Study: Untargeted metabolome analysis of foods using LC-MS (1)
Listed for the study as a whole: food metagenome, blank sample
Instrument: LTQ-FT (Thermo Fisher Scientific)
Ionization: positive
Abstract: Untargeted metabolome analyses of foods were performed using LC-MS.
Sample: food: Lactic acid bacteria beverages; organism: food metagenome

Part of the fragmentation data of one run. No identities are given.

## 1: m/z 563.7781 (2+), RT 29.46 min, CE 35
244.206	51
473.940	84
482.915	100
504.200	39
546.006	15
554.901	21
623.400	50
865.437	28
883.500	90
884.479	36

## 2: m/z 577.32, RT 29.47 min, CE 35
371.318	9
389.128	5
424.242	24
432.242	11
442.120	62
460.215	100
541.414	12
559.258	21
563.196	6
565.193	9

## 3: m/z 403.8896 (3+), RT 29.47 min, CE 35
331.883	17
343.858	53
349.972	24
387.323	23
391.950	15
506.251	17
515.346	92
524.368	100
582.484	13
710.254	14

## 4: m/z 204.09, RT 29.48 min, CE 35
95.890	10
113.980	60
126.022	40
126.954	6
137.950	24
143.961	62
144.994	10
155.947	21
167.923	100
186.079	54

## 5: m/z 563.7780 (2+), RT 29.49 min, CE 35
244.173	40
455.730	14
473.849	59
482.830	63
504.337	34
545.914	12
623.351	42
721.475	13
865.495	32
883.432	100

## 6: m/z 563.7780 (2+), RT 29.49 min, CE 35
244.077	48
474.020	93
482.840	100
483.451	29
504.250	50
623.296	41
721.494	20
865.377	23
883.460	91
884.517	42

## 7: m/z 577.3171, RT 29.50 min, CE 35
371.184	8
377.237	6
389.208	4
424.305	31
432.477	4
442.257	49
460.275	100
541.381	19
559.440	18
567.507	4

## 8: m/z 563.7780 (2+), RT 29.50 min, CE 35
244.129	46
473.820	58
474.473	41
482.872	65
483.490	34
504.300	38
554.905	33
623.396	39
883.473	100
884.499	45

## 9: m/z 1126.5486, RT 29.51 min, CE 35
802.488	6
880.477	31
892.448	2
910.539	35
928.471	3
946.692	4
1072.680	2
1090.479	23
1108.515	100

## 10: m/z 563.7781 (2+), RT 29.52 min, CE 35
244.149	46
473.934	98
482.699	88
483.342	31
504.261	43
545.984	21
623.426	42
865.468	23
883.477	100
884.458	41

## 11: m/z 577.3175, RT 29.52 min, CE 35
371.195	6
424.200	27
432.194	8
442.271	49
460.312	100
494.583	4
504.368	4
523.317	4
541.282	15
559.284	25

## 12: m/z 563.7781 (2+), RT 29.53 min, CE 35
244.140	49
474.006	87
482.825	55
483.464	45
504.272	46
554.847	34
623.347	39
865.492	20
883.450	100
884.448	51

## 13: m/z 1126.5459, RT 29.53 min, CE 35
504.257	4
802.531	8
880.534	28
892.487	5
910.018	5
910.642	42
946.420	6
1089.966	3
1090.573	30
1108.611	100

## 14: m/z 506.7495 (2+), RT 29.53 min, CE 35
416.799	87
425.697	90
452.285	25
470.229	68
488.203	33
488.911	49
497.757	94
574.932	31
599.724	53
796.498	100

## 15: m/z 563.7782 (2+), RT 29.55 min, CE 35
244.197	63
473.846	57
474.463	48
482.764	74
483.457	52
504.276	39
554.968	31
623.376	52
883.450	100
884.458	61

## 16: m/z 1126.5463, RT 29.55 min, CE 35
504.289	2
802.577	9
880.619	28
892.657	5
910.559	53
946.638	2
1090.473	31
1108.607	100

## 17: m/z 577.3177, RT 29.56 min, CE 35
371.121	6
424.255	20
425.198	5
442.179	42
443.193	11
460.233	100
461.223	20
541.281	9
559.244	18
560.358	5

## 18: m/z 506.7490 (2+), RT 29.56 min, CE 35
217.123	17
383.836	15
398.824	19
416.801	50
425.718	100
470.239	38
488.633	39
497.826	53
599.450	16
796.519	47

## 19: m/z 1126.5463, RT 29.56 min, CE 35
880.537	40
881.494	20
893.756	5
910.520	43
911.484	16
928.425	8
1090.578	24
1091.636	14
1108.581	100
1109.636	70

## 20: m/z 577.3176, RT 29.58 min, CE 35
371.323	5
424.205	19
432.293	5
442.211	48
443.176	9
460.246	100
461.307	19
541.333	13
559.321	23
560.393	7

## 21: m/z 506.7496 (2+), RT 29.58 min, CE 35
398.803	24
416.760	95
425.752	100
452.359	21
470.266	59
488.887	69
497.773	68
599.432	26
634.173	27
796.474	90

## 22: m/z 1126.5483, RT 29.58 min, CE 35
802.535	6
880.501	27
881.446	14
910.464	50
911.586	25
928.438	5
1090.539	26
1091.572	15
1108.533	100
1109.598	64

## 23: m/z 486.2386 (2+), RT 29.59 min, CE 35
233.216	3
426.398	3
444.510	33
459.424	25
468.302	13
468.915	7
477.511	100
560.819	3
657.316	3
711.414	4

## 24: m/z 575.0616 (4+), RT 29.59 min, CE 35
513.831	27
521.196	19
542.200	24
658.033	22
684.870	70
691.052	100
712.618	44
1858.492	28
1993.202	23
1997.328	18

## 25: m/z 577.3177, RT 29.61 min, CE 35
424.221	17
425.274	7
442.146	42
443.249	16
460.244	100
461.308	29
541.332	12
542.456	9
559.259	18
560.399	8

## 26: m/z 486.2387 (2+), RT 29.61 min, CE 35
261.190	4
444.498	22
450.561	3
459.455	26
468.230	14
468.876	4
473.829	3
477.479	100
711.446	5
712.540	3

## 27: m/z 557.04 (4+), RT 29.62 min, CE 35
512.075	40
660.577	55
676.334	62
686.419	77
692.268	80
698.056	50
698.717	41
1928.406	54
1969.370	100
1987.531	77

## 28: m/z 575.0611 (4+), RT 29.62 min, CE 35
685.039	44
691.089	39
712.723	40
1915.392	27
1934.490	28
1961.758	29
1967.362	27
1983.715	30
1984.453	100
1991.046	26

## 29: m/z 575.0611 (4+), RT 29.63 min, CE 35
513.966	18
542.448	30
684.918	88
685.612	20
691.081	83
712.792	35
1955.788	25
1977.557	100
1984.982	18
1990.233	23

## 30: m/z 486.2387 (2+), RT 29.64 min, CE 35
261.147	5
444.485	29
459.491	24
460.359	2
468.358	29
477.465	100
711.429	4

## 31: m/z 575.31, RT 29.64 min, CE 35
494.160	44
514.026	100
518.462	68
521.340	77
534.933	45
537.894	37
542.233	91
546.893	86
561.737	71
565.425	38

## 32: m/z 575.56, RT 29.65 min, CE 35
514.023	100
518.425	27
521.296	55
534.872	29
538.149	24
542.276	91
542.939	23
547.011	53
561.482	46
562.296	24

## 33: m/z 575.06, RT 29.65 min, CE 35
506.887	18
511.749	19
514.136	88
518.536	74
520.943	27
542.295	100
546.740	31
560.774	22
561.627	55
563.130	23

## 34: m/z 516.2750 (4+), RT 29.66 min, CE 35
616.335	19
632.271	29
638.176	51
644.306	41
1864.485	23
1923.342	100
1946.254	21
1977.688	33
1993.277	19
1997.202	19

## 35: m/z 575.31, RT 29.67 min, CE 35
513.937	54
514.800	15
521.441	23
534.405	15
537.677	18
542.417	100
546.590	53
557.336	28
561.756	19
563.436	19

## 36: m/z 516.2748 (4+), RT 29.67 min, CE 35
536.434	22
562.171	32
594.527	25
600.469	44
606.505	28
632.348	82
634.330	37
638.220	100
644.451	67
1943.774	30

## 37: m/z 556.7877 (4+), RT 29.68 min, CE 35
543.445	56
676.158	49
686.374	67
692.027	69
692.671	83
698.474	67
1874.947	46
1975.166	61
1981.179	100
1997.282	56

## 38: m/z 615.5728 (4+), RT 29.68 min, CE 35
597.324	19
739.170	22
745.112	15
1935.395	29
1947.913	10
1954.682	40
1955.386	100
1974.169	15
1977.681	12
1982.337	9

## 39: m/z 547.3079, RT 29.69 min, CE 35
329.163	31
347.254	23
428.246	100
441.457	9
511.326	10
514.012	10
528.478	19
529.285	28
534.310	14
538.537	14

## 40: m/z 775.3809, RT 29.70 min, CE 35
345.187	6
513.379	8
514.441	3
523.200	18
531.176	9
541.361	97
559.314	100
561.304	16
757.544	13
762.833	5

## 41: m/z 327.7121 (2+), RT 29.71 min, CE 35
183.062	7
211.043	12
212.112	9
271.275	100
309.327	7
318.715	14
444.253	28
445.258	5
541.370	44
542.415	6

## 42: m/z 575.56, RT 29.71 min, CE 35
494.248	18
514.002	51
518.622	40
521.344	21
525.938	15
537.602	18
542.346	100
547.016	24
562.051	22
566.095	22

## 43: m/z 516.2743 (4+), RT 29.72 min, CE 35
507.557	15
572.293	15
594.673	17
600.550	29
606.611	26
632.257	56
638.315	100
644.436	46
1941.855	31
1998.293	16

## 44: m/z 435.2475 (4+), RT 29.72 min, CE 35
246.216	3
402.347	7
465.672	4
489.209	5
498.507	46
526.816	3
530.523	4
536.211	100
697.454	6
747.186	11

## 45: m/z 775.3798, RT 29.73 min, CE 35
470.141	5
513.296	6
523.136	18
531.425	6
541.382	74
559.237	100
561.468	12
656.418	5
757.477	9
761.627	5

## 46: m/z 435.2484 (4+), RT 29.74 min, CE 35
402.523	5
465.552	3
489.117	4
498.662	51
530.425	5
536.343	100
537.589	3
697.742	6
747.008	6
747.775	7

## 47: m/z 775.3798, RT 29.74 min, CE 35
490.301	9
523.370	14
524.562	11
531.232	9
541.345	65
542.330	53
559.322	100
560.281	34
561.419	14
562.328	12

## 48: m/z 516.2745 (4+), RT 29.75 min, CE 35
536.218	17
562.127	12
600.473	18
606.491	15
626.198	15
632.279	39
638.378	41
644.333	25
1979.663	14
1988.355	100

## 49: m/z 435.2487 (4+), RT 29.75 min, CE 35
402.399	6
465.472	8
489.242	4
498.558	41
536.198	100
537.154	3
697.477	4
739.478	3
747.241	13
1725.382	4

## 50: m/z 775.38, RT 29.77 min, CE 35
345.060	5
490.286	6
513.026	3
523.371	21
531.375	10
541.361	87
559.279	100
561.246	17
656.483	3
757.278	7

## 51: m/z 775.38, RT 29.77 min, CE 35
523.328	16
524.297	6
531.351	8
541.248	81
542.317	34
559.258	100
560.259	33
561.271	14
757.450	10
758.535	5

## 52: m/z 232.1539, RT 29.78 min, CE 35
154.959	4
173.013	100
214.117	3

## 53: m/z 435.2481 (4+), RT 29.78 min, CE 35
402.403	7
465.549	6
489.076	2
498.522	44
526.937	6
536.203	100
697.444	5
747.222	13

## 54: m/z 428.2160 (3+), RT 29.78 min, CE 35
244.124	30
296.259	27
380.252	38
401.796	17
405.236	47
416.619	30
478.142	54
485.382	100
533.862	19
604.047	45

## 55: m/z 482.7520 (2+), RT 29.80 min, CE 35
244.148	51
409.866	11
461.296	20
464.888	11
473.786	28
504.287	21
703.416	30
704.373	7
721.406	100
722.514	20

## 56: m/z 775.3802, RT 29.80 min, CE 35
490.475	9
513.250	6
523.204	7
541.301	90
542.336	43
559.241	100
560.285	84
657.481	7
757.541	10
758.624	10

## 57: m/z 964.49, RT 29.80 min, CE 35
504.264	4
802.587	5
880.555	24
892.551	5
910.550	43
928.535	13
946.589	100

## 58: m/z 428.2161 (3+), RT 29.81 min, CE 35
244.146	29
296.143	22
380.347	42
405.253	43
416.703	59
473.639	22
478.011	73
485.309	100
533.929	24
603.985	21

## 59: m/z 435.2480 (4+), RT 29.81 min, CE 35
402.439	5
465.511	5
498.658	53
526.610	4
530.827	3
536.219	100
536.861	9
574.501	3
697.703	5
747.343	10

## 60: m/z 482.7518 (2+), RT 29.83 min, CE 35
244.169	41
443.421	5
461.318	21
464.775	8
473.834	21
504.268	20
667.455	5
703.371	26
721.377	100
722.465	6

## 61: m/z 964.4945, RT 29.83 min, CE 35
667.543	2
802.558	6
880.560	23
892.614	2
910.510	46
928.490	12
946.499	100

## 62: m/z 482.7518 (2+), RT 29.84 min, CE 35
244.104	51
461.311	19
464.853	13
473.952	40
504.293	19
505.346	7
703.395	20
704.489	10
721.403	100
722.551	39

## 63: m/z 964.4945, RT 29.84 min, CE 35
803.518	5
880.473	16
881.516	31
893.458	4
910.545	27
911.535	41
928.661	11
929.518	17
946.530	64
947.615	100

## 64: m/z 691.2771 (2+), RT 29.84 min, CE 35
534.435	29
543.516	29
552.401	34
568.348	48
583.436	41
601.310	100
610.417	92
633.442	34
672.702	40
673.643	39

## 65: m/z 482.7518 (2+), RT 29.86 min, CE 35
244.107	38
409.731	5
443.271	5
461.297	22
464.883	10
473.771	23
504.288	19
703.383	27
721.431	100
722.347	7

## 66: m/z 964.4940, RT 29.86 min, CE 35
504.246	5
802.479	4
880.495	32
892.565	7
910.527	52
928.532	16
946.561	100

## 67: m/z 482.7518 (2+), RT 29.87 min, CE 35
244.077	42
443.309	6
461.277	26
465.033	10
473.972	43
504.273	23
703.389	25
704.446	10
721.400	100
722.410	32

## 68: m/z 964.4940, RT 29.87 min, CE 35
802.490	5
880.447	28
881.467	33
893.512	7
910.504	40
911.590	50
928.448	15
929.452	18
946.507	98
947.494	100

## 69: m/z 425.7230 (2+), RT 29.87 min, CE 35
217.129	6
366.168	2
398.699	3
407.741	28
416.763	100
634.361	26

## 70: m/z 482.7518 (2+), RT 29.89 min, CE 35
244.123	50
409.834	7
461.359	23
464.952	10
473.953	45
504.298	18
703.369	23
704.475	10
721.379	100
722.402	31

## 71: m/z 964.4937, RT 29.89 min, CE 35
504.399	5
880.498	24
881.522	29
893.615	5
910.533	38
911.576	51
928.490	12
929.503	15
946.477	77
947.506	100

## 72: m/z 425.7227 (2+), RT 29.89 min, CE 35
217.111	8
366.221	4
398.836	6
407.773	27
416.783	100
616.497	4
634.471	20

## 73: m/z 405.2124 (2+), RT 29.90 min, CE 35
187.002	9
233.134	40
261.108	43
386.357	12
495.214	12
549.349	100
550.368	38
623.313	11
712.510	20
713.561	8

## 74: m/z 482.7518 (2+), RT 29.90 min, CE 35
244.096	61
461.306	32
462.391	15
465.065	15
474.026	67
504.290	25
703.401	25
704.412	20
721.401	100
722.437	76

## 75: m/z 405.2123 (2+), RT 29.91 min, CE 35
233.070	38
261.148	35
360.759	7
386.262	7
424.311	9
495.371	8
549.338	100
550.401	20
623.352	9
712.378	21

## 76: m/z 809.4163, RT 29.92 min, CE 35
261.182	5
363.341	6
424.305	30
467.367	16
495.306	51
499.324	6
564.441	5
597.377	44
623.447	100
791.482	6

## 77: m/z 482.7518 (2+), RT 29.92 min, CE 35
244.103	56
245.190	16
461.263	26
462.415	18
465.335	20
474.374	51
504.357	21
704.451	25
721.422	64
722.427	100

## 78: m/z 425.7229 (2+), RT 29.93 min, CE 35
217.158	7
398.886	4
407.776	23
413.137	2
416.831	100
616.412	4
634.477	26

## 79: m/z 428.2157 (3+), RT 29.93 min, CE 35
296.212	51
314.100	20
380.277	51
416.542	55
471.275	33
477.849	36
485.311	100
485.960	24
533.952	51
604.001	24

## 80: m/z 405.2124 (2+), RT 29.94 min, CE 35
187.090	9
233.173	32
261.031	33
386.300	9
424.208	9
495.332	11
549.365	100
550.444	21
623.397	9
712.396	23

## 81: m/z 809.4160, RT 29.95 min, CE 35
261.074	8
424.263	23
467.227	14
495.187	79
597.301	50
605.346	6
623.294	100
711.607	8
720.519	8
798.959	9

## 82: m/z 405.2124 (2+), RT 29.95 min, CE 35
187.134	8
233.156	34
261.008	39
360.892	9
386.260	11
424.179	11
549.336	100
550.370	33
623.410	11
712.347	17

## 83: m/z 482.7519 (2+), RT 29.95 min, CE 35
244.076	63
461.263	28
465.093	14
473.977	62
504.310	22
703.426	22
704.482	16
721.401	100
722.393	75
723.446	13

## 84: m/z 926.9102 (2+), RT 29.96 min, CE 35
781.086	37
877.291	41
890.444	77
912.828	43
914.030	76
1003.148	36
1049.592	100
1119.869	46
1207.283	30
1495.038	42

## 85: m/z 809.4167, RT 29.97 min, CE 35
424.228	28
467.358	19
495.186	58
499.391	8
564.343	5
597.332	46
623.366	100
711.484	7
791.333	7
792.368	5

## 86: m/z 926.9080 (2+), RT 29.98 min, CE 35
854.305	11
905.601	15
908.437	35
909.434	12
998.318	18
1096.726	14
1750.491	37
1813.771	14
1817.415	100
1848.296	18

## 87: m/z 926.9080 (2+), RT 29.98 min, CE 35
292.072	30
781.172	48
781.920	37
905.324	56
1078.843	31
1108.506	100
1270.502	37
1399.255	68
1561.836	44
1844.601	34

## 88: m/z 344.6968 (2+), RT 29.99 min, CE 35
217.005	2
335.798	100
472.341	7

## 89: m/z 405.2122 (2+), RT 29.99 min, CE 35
187.052	11
233.188	32
261.101	44
360.969	14
396.601	9
424.189	10
549.368	100
550.399	30
623.436	10
712.431	21

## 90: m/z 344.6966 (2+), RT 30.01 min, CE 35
335.744	100
472.407	6

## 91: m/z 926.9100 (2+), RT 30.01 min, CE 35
868.132	60
872.985	57
900.096	36
909.723	57
1784.109	48
1798.478	36
1816.762	37
1820.891	100
1825.764	36
1850.541	56

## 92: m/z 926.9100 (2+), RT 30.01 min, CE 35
781.235	40
905.497	78
1108.257	43
1108.897	16
1270.303	15
1270.910	19
1399.613	36
1561.589	23
1799.702	100
1836.458	18

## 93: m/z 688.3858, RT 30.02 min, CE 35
344.293	7
410.375	7
428.396	6
436.231	11
444.399	6
454.321	26
472.406	100
606.555	6
670.481	23
676.075	8

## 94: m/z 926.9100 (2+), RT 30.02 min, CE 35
781.871	56
846.304	33
905.625	41
906.431	45
1109.521	51
1271.395	27
1400.408	41
1562.689	20
1814.095	40
1845.411	100

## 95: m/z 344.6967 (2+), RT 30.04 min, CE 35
217.085	2
335.774	100
472.413	7

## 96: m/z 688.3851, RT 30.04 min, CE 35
344.286	8
428.312	11
436.345	10
454.386	20
472.378	100
569.620	6
626.531	9
670.442	18
676.341	7
678.752	7

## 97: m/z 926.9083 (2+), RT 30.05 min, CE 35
495.272	26
700.393	30
781.171	39
905.392	100
1108.375	55
1270.557	28
1399.258	74
1399.873	34
1561.160	26
1561.833	37

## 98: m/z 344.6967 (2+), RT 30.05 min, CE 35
217.190	2
335.898	100
472.326	5

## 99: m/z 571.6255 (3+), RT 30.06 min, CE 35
483.703	8
489.762	25
500.028	7
505.734	10
511.804	16
517.428	9
543.838	11
553.767	26
559.761	100
767.072	7

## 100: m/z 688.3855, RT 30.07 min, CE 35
344.119	8
410.360	8
428.352	7
436.305	8
444.412	5
454.341	27
472.326	100
569.377	5
616.449	7
670.586	22

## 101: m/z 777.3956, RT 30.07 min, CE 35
470.205	16
488.181	14
551.257	37
569.360	63
587.216	70
622.478	27
640.406	27
658.340	57
741.446	20
759.292	100

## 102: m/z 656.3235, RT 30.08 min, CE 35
393.367	4
411.245	23
472.353	34
496.522	7
506.275	11
524.317	100
605.076	4
626.462	3
638.302	5
639.412	11

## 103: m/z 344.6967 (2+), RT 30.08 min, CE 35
217.193	2
335.871	100
472.349	5

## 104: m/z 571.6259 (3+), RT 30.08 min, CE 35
483.983	7
489.793	29
499.953	12
505.697	8
511.620	12
517.456	9
543.918	7
547.968	6
553.906	22
559.896	100

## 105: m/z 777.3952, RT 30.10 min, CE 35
551.219	17
569.347	70
587.392	100
640.167	16
658.335	38
723.876	12
741.410	14
748.521	23
758.889	10
759.500	90

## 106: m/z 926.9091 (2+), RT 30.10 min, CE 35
292.148	17
781.670	36
906.519	22
912.700	22
1108.352	20
1271.489	30
1399.916	17
1400.715	24
1562.603	23
1847.862	100

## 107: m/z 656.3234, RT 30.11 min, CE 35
340.262	12
411.183	7
472.417	18
496.237	5
506.374	14
524.405	100
633.104	10
635.393	6
638.193	7
639.427	12

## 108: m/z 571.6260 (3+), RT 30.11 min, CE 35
483.824	7
489.840	19
499.851	12
505.805	10
511.776	10
517.481	7
538.034	5
543.804	10
553.729	26
559.786	100

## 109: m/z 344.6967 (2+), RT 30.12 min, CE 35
217.173	2
335.874	100
472.467	5

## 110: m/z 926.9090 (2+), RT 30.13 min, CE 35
723.196	73
781.653	92
905.601	34
906.405	48
915.443	41
1108.493	60
1271.649	37
1400.600	74
1561.580	29
1562.525	100

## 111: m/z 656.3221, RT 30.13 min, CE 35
227.049	3
340.300	4
411.302	10
472.378	23
496.375	9
506.293	12
524.332	100
569.442	6
638.481	10
639.375	15

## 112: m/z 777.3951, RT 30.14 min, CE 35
551.204	19
559.198	17
569.213	76
587.321	77
622.478	18
640.416	36
658.301	62
740.839	17
758.697	31
759.466	100

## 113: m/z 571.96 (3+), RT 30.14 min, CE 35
483.779	7
489.772	19
490.464	6
494.094	5
499.786	9
511.734	6
548.002	5
553.929	29
559.941	100
758.056	6

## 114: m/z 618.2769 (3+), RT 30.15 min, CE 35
558.620	74
573.240	47
599.533	67
604.204	57
606.786	57
608.660	78
756.124	100
773.343	52
1762.054	97
1848.982	70

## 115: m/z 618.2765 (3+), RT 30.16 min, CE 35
563.958	43
568.224	35
599.957	59
604.155	42
605.177	46
606.170	72
705.183	54
1824.848	100
1844.146	36
1853.595	50

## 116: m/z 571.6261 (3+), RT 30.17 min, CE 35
489.928	19
493.977	8
499.812	8
505.942	7
511.866	9
517.681	12
543.946	10
553.782	28
554.420	8
559.896	100

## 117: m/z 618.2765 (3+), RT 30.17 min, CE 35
274.140	38
552.797	33
568.373	47
587.742	43
686.511	34
731.432	55
758.045	33
781.244	89
897.252	53
1725.495	100

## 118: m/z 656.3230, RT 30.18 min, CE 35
412.324	21
472.409	11
473.378	29
524.287	44
525.420	100
639.422	33
640.264	23
641.197	9
644.960	9
648.739	23
